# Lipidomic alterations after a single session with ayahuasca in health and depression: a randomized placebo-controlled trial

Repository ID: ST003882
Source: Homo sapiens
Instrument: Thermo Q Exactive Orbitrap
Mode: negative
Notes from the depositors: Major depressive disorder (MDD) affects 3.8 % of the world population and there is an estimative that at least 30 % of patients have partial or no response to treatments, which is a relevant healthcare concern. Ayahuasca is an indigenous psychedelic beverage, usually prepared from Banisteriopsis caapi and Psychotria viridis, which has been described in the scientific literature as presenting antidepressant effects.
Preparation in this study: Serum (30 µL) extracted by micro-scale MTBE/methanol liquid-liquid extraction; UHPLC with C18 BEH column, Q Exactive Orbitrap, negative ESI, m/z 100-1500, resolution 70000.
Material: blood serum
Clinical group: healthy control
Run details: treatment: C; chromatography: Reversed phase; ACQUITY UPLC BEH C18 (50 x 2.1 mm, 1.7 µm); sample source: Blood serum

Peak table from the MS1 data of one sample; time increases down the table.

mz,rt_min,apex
406.9359,3.42,1.0e5
161.0455,3.42,8.9e4
319.0338,3.42,8.3e4
256.9459,3.43,4.4e5
476.2781,3.43,3.7e5
394.9812,3.43,3.6e5
343.0369,3.43,3.4e5
318.9950,3.43,3.3e5
379.0037,3.43,2.8e5
176.9809,3.43,2.3e5
348.8755,3.43,2.3e5
216.9888,3.43,1.9e5
501.0266,3.43,1.1e5
414.8728,3.43,9.6e4
355.0106,3.43,9.2e4
184.0103,3.43,8.2e4
279.0393,3.43,7.7e4
189.0073,3.44,1.5e5
428.9148,3.44,1.4e5
178.9782,3.44,1.0e5
189.9795,3.44,7.4e4
375.9955,3.45,3.9e5
314.9157,3.45,3.4e5
360.9767,3.45,3.0e5
269.0131,3.45,1.9e5
157.0355,3.45,1.4e5
457.9984,3.45,1.2e5
568.9479,3.45,1.2e5
345.0344,3.45,1.0e5
478.9838,3.45,9.7e4
442.0201,3.45,8.7e4
412.9374,3.45,7.0e4
532.9814,3.47,2.1e5
217.0171,3.47,1.8e5
378.9850,3.47,1.5e5
256.9194,3.47,1.5e5
490.8730,3.47,1.2e5
412.8738,3.47,1.1e5
344.0384,3.47,1.0e5
468.8366,3.47,9.1e4
523.0205,3.47,7.5e4
492.9612,3.47,7.0e4
282.9712,3.48,1.3e5
270.8986,3.48,1.2e5
253.1445,3.48,8.5e4
216.9943,3.49,3.3e5
385.9705,3.49,1.5e5
452.8739,3.49,8.2e4
357.1919,3.49,7.3e4
346.8786,3.50,3.9e5
203.9908,3.50,1.8e5
336.8937,3.50,1.3e5
392.8926,3.50,1.1e5
319.9960,3.50,9.9e4
217.0216,3.50,9.1e4
259.1553,3.50,8.4e4
401.9994,3.50,8.3e4
212.9284,3.50,7.4e4
476.9844,3.51,2.6e5
217.0872,3.51,2.0e5
336.9518,3.51,1.9e5
412.9501,3.51,1.3e5
222.9765,3.51,1.2e5
206.9804,3.51,7.6e4
224.9928,3.53,1.5e5
188.0105,3.53,1.4e5
361.2597,3.53,1.2e5
159.0148,3.53,1.1e5
340.2030,3.53,1.0e5
550.8399,3.53,1.0e5
130.0872,3.53,8.5e4
172.1060,3.53,7.2e4
396.9822,3.54,1.3e5
418.9547,3.54,1.2e5
315.9157,3.54,9.8e4
225.1134,3.54,8.1e4
431.2283,3.54,7.0e4
141.0120,3.55,2.5e5
201.0152,3.55,1.3e5
271.1188,3.55,8.6e4
442.8666,3.56,1.7e5
216.9889,3.56,1.6e5
424.8560,3.56,1.2e5
347.8781,3.56,1.1e5
217.1081,3.56,8.2e4
194.9817,3.56,7.7e4
365.8886,3.57,1.5e5
216.9204,3.57,1.4e5
211.9313,3.57,8.9e4
493.3385,3.57,7.9e4
614.9841,3.59,1.2e5
237.9505,3.59,1.2e5
401.9994,3.59,7.3e4
141.0114,3.60,2.2e5
125.9000,3.60,1.5e5
136.9359,3.60,8.2e4
257.1028,3.60,7.3e4
287.9115,3.64,3.7e5
305.2486,3.64,2.8e5
141.0112,3.64,2.3e5
433.9550,3.64,1.5e5
201.0156,3.64,1.1e5
154.0622,3.65,1.0e5
175.0975,3.65,8.9e4
165.0408,3.65,7.4e4
264.9461,3.66,2.1e5
173.1043,3.66,1.2e5
146.9599,3.66,1.1e5
209.9341,3.69,2.1e5
127.0764,3.69,7.6e4
293.9454,3.70,8.4e4
469.8853,3.72,2.6e5
373.8975,3.73,3.2e5
268.9014,3.73,2.6e5
130.9922,3.73,1.4e5
229.0446,3.75,8.9e4
330.9019,3.75,7.3e4
366.8859,3.76,3.3e5
358.9511,3.76,9.3e4
183.0047,3.76,8.3e4
125.9002,3.77,1.4e5
329.1605,3.77,8.0e4
217.0200,3.77,7.6e4
171.0664,3.77,7.1e4
295.9202,3.78,2.0e5
217.0171,3.78,1.4e5
209.0043,3.78,9.3e4
396.8767,3.78,8.4e4
217.0895,3.80,1.4e5
186.1137,3.80,7.1e4
190.8946,3.81,1.3e5
451.8753,3.82,1.2e5
241.1808,3.82,8.4e4
217.0858,3.85,1.1e5
139.0231,3.85,7.0e4
293.9455,3.87,9.3e4
178.9632,3.87,8.7e4
375.1660,3.87,8.7e4
145.0870,3.88,9.9e4
165.0408,3.88,8.8e4
512.8383,3.88,8.7e4
209.0043,3.88,8.6e4
146.9598,3.89,1.3e5
253.1444,3.89,7.3e4
255.1242,3.92,1.0e5
334.8966,3.93,3.1e5
289.9086,3.93,1.4e5
188.9719,3.93,8.2e4
436.8584,3.93,7.1e4
413.2221,3.94,3.4e5
140.9734,3.94,1.2e5
114.9363,3.94,9.2e4
393.2679,3.94,8.6e4
429.1982,3.94,7.7e4
397.2445,3.96,1.2e5
495.2253,3.96,1.0e5
419.2394,3.96,9.5e4
444.2620,3.96,7.8e4
331.1764,3.96,7.4e4
125.9000,3.97,1.2e5
290.9059,3.97,1.1e5
213.1136,3.98,8.1e4
332.8838,3.99,9.5e4
246.9942,3.99,9.4e4
259.1188,3.99,7.0e4
217.0171,4.00,1.2e5
139.0231,4.00,7.5e4
169.0169,4.00,7.4e4
141.0112,4.02,2.7e5
172.9501,4.02,7.4e4
131.0614,4.03,7.6e4
125.9001,4.05,1.1e5
146.9598,4.07,1.2e5
225.1132,4.07,8.2e4
149.0094,4.07,8.0e4
379.0035,4.07,7.9e4
256.9580,4.08,1.0e5
567.2250,4.09,7.4e4
216.9199,4.10,1.2e5
216.9846,4.11,7.5e4
222.9764,4.13,8.4e4
290.1691,4.13,7.4e4
301.1655,4.13,7.2e4
111.0201,4.13,7.1e4
165.0407,4.16,7.4e4
444.8637,4.19,8.0e4
243.1601,4.19,7.3e4
140.9731,4.21,1.2e5
125.9000,4.24,9.6e4
141.0626,4.25,1.2e5
117.0558,4.26,7.9e4
163.0765,4.26,7.4e4
217.0862,4.27,1.0e5
149.0607,4.27,8.3e4
139.0230,4.27,7.2e4
470.2870,4.29,1.1e5
111.0200,4.30,7.7e4
141.0113,4.32,2.3e5
329.1606,4.35,8.0e4
129.0194,4.36,9.9e4
355.0107,4.36,9.7e4
223.7982,4.36,9.6e4
293.9453,4.36,7.7e4
285.2072,4.36,7.2e4
261.1343,4.36,7.1e4
125.9002,4.37,1.2e5
381.0330,4.37,8.5e4
381.3376,4.37,8.1e4
278.0006,4.38,2.8e5
331.2643,4.38,1.6e5
281.1250,4.38,9.5e4
452.2783,4.40,3.0e5
449.2759,4.40,1.6e5
221.9994,4.40,8.9e4
327.2539,4.40,7.9e4
286.9508,4.40,7.9e4
457.9983,4.40,7.4e4
225.1495,4.40,7.4e4
521.2394,4.41,2.1e5
445.2549,4.41,1.6e5
419.2832,4.41,1.5e5
145.0982,4.41,1.4e5
141.0608,4.41,1.3e5
300.0809,4.41,1.0e5
341.2697,4.41,7.1e4
188.0353,4.42,1.5e5
455.2139,4.42,1.5e5
217.0869,4.42,1.3e5
349.2361,4.42,9.7e4
113.0609,4.42,8.9e4
301.0776,4.42,7.9e4
253.1444,4.42,7.8e4
227.0925,4.43,7.3e4
116.0798,4.43,7.1e4
328.9589,4.45,2.7e5
423.2604,4.45,1.2e5
418.9129,4.45,7.8e4
141.0116,4.46,2.5e5
222.9765,4.46,7.5e4
240.9454,4.46,7.2e4
687.5414,4.47,1.5e5
415.2335,4.47,8.8e4
300.2626,4.47,8.1e4
345.1554,4.47,7.5e4
173.0455,4.47,7.5e4
364.9282,4.48,9.1e4
299.1498,4.49,9.3e4
243.1601,4.49,7.5e4
127.9965,4.51,7.3e4
125.9000,4.52,1.1e5
572.8048,4.52,9.2e4
378.9849,4.52,7.1e4
146.9707,4.53,1.1e5
139.0231,4.54,7.5e4
147.9630,4.56,1.5e5
141.0612,4.56,1.2e5
186.1136,4.56,8.4e4
654.8083,4.57,7.9e4
320.9969,4.57,7.3e4
389.0763,4.59,7.5e4
255.1238,4.61,9.1e4
175.0975,4.61,7.8e4
141.0112,4.63,2.6e5
146.9598,4.63,1.3e5
478.2937,4.64,2.1e5
140.9726,4.64,1.4e5
141.0243,4.64,1.2e5
217.0171,4.64,1.1e5
241.1808,4.64,8.2e4
163.0401,4.65,1.1e5
327.1806,4.65,8.3e4
149.0607,4.67,9.2e4
375.2751,4.67,9.0e4
125.9001,4.68,9.0e4
116.0798,4.68,7.1e4
127.0765,4.69,8.4e4
303.1450,4.70,1.0e5
217.0208,4.72,7.6e4
216.9888,4.73,1.2e5
193.0869,4.74,7.0e4
816.5758,4.75,1.1e5
146.9599,4.77,1.2e5
123.0564,4.77,8.0e4
465.3417,4.78,1.1e5
602.3462,4.78,9.1e4
818.5887,4.78,8.0e4
142.9097,4.78,7.7e4
379.2520,4.79,7.1e4
307.2642,4.80,3.6e5
526.3149,4.80,9.5e4
184.0978,4.80,7.1e4
141.0113,4.83,2.7e5
141.0617,4.83,1.3e5
218.9632,4.83,7.1e4
407.2650,4.83,7.0e4
216.9153,4.84,8.2e4
624.2360,4.84,8.1e4
490.8728,4.84,7.8e4
494.3412,4.84,7.2e4
387.2025,4.85,9.9e4
146.9598,4.86,1.3e5
357.1919,4.87,9.6e4
274.9621,4.89,8.4e4
140.9735,4.90,1.0e5
626.3460,4.91,1.3e5
146.9720,4.92,1.4e5
286.9510,4.94,8.6e4
139.0231,4.94,8.0e4
595.4938,4.94,7.0e4
216.9888,4.95,1.2e5
165.0408,4.95,8.7e4
141.0615,4.97,1.4e5
280.2363,4.97,1.1e5
358.9457,4.99,8.2e4
436.2831,5.00,8.2e4
355.0106,5.00,7.7e4
197.9631,5.01,1.7e5
211.9313,5.01,8.1e4
403.1970,5.02,8.2e4
141.0116,5.05,2.8e5
465.2730,5.05,1.1e5
127.9965,5.05,7.3e4
217.0171,5.06,1.2e5
216.9207,5.07,8.0e4
259.1188,5.07,7.9e4
298.2468,5.07,7.8e4
345.1554,5.07,7.3e4
146.9598,5.08,1.4e5
217.0882,5.08,1.2e5
125.0431,5.08,9.3e4
387.2028,5.08,9.1e4
221.9994,5.08,7.9e4
496.3131,5.08,7.8e4
141.0112,5.10,2.8e5
216.9886,5.10,1.3e5
157.0505,5.10,8.8e4
552.3307,5.11,2.0e5
140.9738,5.11,7.4e4
194.9280,5.12,8.5e4
578.3463,5.13,3.1e5
172.1061,5.16,7.7e4
375.1847,5.17,3.5e5
453.2891,5.20,8.0e4
371.1706,5.21,8.2e4
365.2462,5.22,3.8e5
375.2752,5.22,1.6e5
512.8381,5.22,8.0e4
418.9674,5.22,7.2e4
407.2653,5.23,7.9e4
306.0264,5.23,7.5e4
285.2707,5.23,7.4e4
295.2641,5.24,1.6e5
118.0411,5.24,9.6e4
333.1555,5.26,7.6e4
113.0609,5.27,9.9e4
111.0200,5.27,9.0e4
216.9175,5.28,1.3e5
550.8397,5.28,7.0e4
624.2363,5.29,8.4e4
259.1552,5.29,7.9e4
141.0112,5.31,3.0e5
229.1443,5.31,8.5e4
194.9281,5.31,8.0e4
141.0613,5.32,1.3e5
567.2246,5.32,9.0e4
140.9738,5.33,8.1e4
217.0894,5.34,1.3e5
142.9098,5.34,8.1e4
301.1291,5.34,7.3e4
382.0128,5.36,1.4e5
171.0663,5.36,7.9e4
122.0247,5.36,7.1e4
146.9602,5.37,1.2e5
291.0077,5.38,8.8e4
134.8650,5.40,1.9e5
496.3132,5.40,1.8e5
169.0170,5.40,7.3e4
435.8608,5.40,7.1e4
390.3145,5.42,3.0e5
520.2811,5.42,2.5e5
141.0114,5.42,2.5e5
312.1723,5.42,2.2e5
465.2728,5.42,1.4e5
614.9841,5.42,1.4e5
318.0367,5.42,1.3e5
381.3375,5.42,1.0e5
231.0874,5.42,9.8e4
452.0722,5.42,9.3e4
431.2288,5.42,8.4e4
561.2889,5.42,8.4e4
218.9633,5.42,7.9e4
402.9976,5.42,7.8e4
283.1916,5.42,7.7e4
618.2985,5.43,3.5e5
491.2445,5.43,2.9e5
591.2796,5.43,2.8e5
513.3027,5.43,2.8e5
282.9712,5.43,1.9e5
445.2571,5.43,1.8e5
437.2760,5.43,1.7e5
